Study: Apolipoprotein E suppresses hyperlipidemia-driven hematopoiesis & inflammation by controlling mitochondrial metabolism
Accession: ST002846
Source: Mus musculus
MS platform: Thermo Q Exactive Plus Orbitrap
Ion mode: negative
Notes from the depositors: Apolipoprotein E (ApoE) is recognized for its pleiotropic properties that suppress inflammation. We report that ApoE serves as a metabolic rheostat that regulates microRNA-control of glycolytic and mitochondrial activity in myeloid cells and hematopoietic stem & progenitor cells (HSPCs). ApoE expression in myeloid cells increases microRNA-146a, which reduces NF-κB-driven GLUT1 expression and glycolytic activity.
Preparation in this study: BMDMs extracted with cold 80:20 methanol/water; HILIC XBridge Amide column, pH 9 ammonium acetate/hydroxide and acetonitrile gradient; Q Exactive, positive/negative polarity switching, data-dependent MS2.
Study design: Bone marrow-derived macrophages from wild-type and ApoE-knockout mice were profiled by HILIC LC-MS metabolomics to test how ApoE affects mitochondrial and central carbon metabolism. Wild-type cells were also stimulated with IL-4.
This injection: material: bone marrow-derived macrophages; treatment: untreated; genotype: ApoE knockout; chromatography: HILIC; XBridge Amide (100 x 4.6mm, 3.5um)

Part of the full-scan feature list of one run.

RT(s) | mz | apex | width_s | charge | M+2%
460 | 513.995 | 5.1e4 | 22 | - | -
460 | 553.993 | 5.1e4 | 28 | - | -
460 | 587.996 | 4.7e4 | 22 | - | -
460 | 837.515 | 4.5e4 | 31 | - | -
460 | 61.993 | 4.1e4 | 17 | - | -
460 | 554.658 | 3.8e4 | 31 | - | -
460 | 604.998 | 3.0e4 | 22 | - | -
462 | 74.940 | 8.1e5 | 20 | - | -
462 | 329.483 | 3.2e5 | 36 | - | -
462 | 128.040 | 3.1e5 | 27 | - | -
462 | 61.989 | 3.0e5 | 15 | - | -
462 | 355.985 | 2.9e5 | 31 | - | -
462 | 125.947 | 2.7e5 | 40 | - | -
462 | 330.482 | 2.6e5 | 35 | - | -
462 | 354.986 | 2.6e5 | 31 | - | -
462 | 462.990 | 2.2e5 | 29 | - | -
462 | 133.014 | 2.0e5 | 19 | - | -
462 | 301.983 | 2.0e5 | 35 | - | -
462 | 498.991 | 2.0e5 | 31 | - | -
462 | 497.659 | 1.8e5 | 35 | - | -
462 | 694.672 | 1.8e5 | 31 | - | -
462 | 409.987 | 1.8e5 | 31 | - | -
462 | 331.480 | 1.6e5 | 35 | - | -
462 | 464.987 | 1.5e5 | 29 | - | -
462 | 696.669 | 1.5e5 | 17 | - | -
462 | 500.322 | 1.4e5 | 31 | - | -
462 | 303.980 | 1.4e5 | 36 | - | -
462 | 327.486 | 1.4e5 | 38 | - | -
462 | 61.990 | 1.4e5 | 17 | - | -
462 | 407.990 | 1.4e5 | 24 | - | -
462 | 246.982 | 1.3e5 | 31 | - | -
462 | 696.003 | 1.2e5 | 27 | - | -
462 | 836.017 | 1.2e5 | 20 | - | -
462 | 383.485 | 1.2e5 | 31 | - | -
462 | 693.340 | 1.1e5 | 17 | - | -
462 | 91.967 | 1.1e5 | 42 | - | -
462 | 127.997 | 1.1e5 | 29 | - | -
462 | 427.654 | 1.0e5 | 29 | - | -
462 | 436.488 | 9.5e4 | 27 | - | -
462 | 150.023 | 9.5e4 | 14 | - | -
